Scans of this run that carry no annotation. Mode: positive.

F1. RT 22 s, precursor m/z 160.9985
strong (>30%): 136.0609
medium (5-30%): 60.0791 61.0864 69.8899 92.0224 94.0381 95.0594 103.0359 104.0475 108.0418 108.0536 119.0344 120.0664 121.0262 121.0723 122.0602 123.0663 131.0632 134.0572 134.0716 146.0682 147.0733 149.0704
weak (<5%): 71.0461 82.0375 118.0648 120.0544 133.0713

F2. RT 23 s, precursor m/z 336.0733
strong (>30%): 186.0233 187.0038
medium (5-30%): 137.0101 153.0366 160.0219 201.0023 249.0966 272.0512 275.1035 295.1286 321.0385
weak (<5%): 158.0210 195.0686 231.0654 246.0443 263.0168 274.0430 306.1222 308.1581

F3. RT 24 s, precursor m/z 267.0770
strong (>30%): 203.0643
medium (5-30%): 91.0383 110.0354 131.0372 152.0580 156.0871 162.0329 176.0432 177.0410 180.0846 194.0387 194.9598 204.0677 211.1251 252.0494
weak (<5%): 158.0411 169.0343 196.0884 205.0728 226.0218 242.0855

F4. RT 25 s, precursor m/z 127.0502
strong (>30%): 82.0172 84.0348 110.0137
medium (5-30%): 56.0405 59.9217 71.0417 71.9339 72.9282 79.0296 101.9997 102.0237 109.0257 111.0251
weak (<5%): 58.9865 73.0112 85.0333 88.0993 98.9662 100.9476

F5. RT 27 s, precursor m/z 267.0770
strong (>30%): 150.0462 203.0700 208.0690 228.0505 239.0045
medium (5-30%): 186.9350 198.9581 210.0351 220.0501 223.0342 224.1148 250.0823 251.0456 252.1152

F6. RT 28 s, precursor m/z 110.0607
strong (>30%): 54.0262
medium (5-30%): 55.0079 55.0205 55.0300 56.0070 58.0189 67.0455 69.0247 70.9319 82.0203 82.0580 92.0441
weak (<5%): 55.0462 55.9243 56.0459 68.9533 77.0299 81.9248 81.9523

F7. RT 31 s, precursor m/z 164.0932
strong (>30%): 120.0384 121.0447 137.0755 149.0597 162.0744
medium (5-30%): 52.9326 69.0384 79.0530 81.0238 93.0278 94.0388 96.0512 97.0709 108.0491 117.0474 119.0286 119.0547 120.0727 122.0534 123.0622 123.0856 126.0322 133.0470
weak (<5%): 71.0560 109.0207 110.0634

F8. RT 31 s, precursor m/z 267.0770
strong (>30%): 203.0713
medium (5-30%): 55.0119 204.0779
weak (<5%): 176.0493 181.9956 202.9751 204.1109 220.0562 234.0643 239.0903 242.0990 250.1365

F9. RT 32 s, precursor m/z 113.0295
strong (>30%): 53.0355 54.0287 55.0315 70.9900 72.9866 73.0073 80.0447
medium (5-30%): 51.0172 52.0269 56.9411 60.9853 62.0008 63.0201 85.0062 86.0068 87.0066 89.0311
weak (<5%): 85.0666

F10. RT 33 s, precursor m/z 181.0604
strong (>30%): 51.9462 55.0606 78.0394 110.0659 123.0985 138.0666 149.0401 153.0743
medium (5-30%): 120.0507 125.0762 152.9350 154.0573 156.0725

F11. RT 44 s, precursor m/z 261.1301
strong (>30%): 261.1288
weak (<5%): 98.0371 98.9755 152.0504 165.0973 189.0034 197.1356 214.9160 215.0272 245.1165

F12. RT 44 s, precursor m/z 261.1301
strong (>30%): 261.1304
medium (5-30%): 55.0177 95.0591 130.0828 172.0970 197.1260 219.1227 228.0127 245.1328
weak (<5%): 98.9721 141.1049 147.0555 173.0771 175.0799 177.0628 191.0337 211.0554 218.1199 219.0920 221.1341 230.1505 235.1298 243.1063 244.0999

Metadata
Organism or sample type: Antarctic bacteria
MS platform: Agilent QTOF
Project: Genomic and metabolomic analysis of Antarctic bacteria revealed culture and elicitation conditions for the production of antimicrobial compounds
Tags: Metabolome, Antarctic, Bacteria
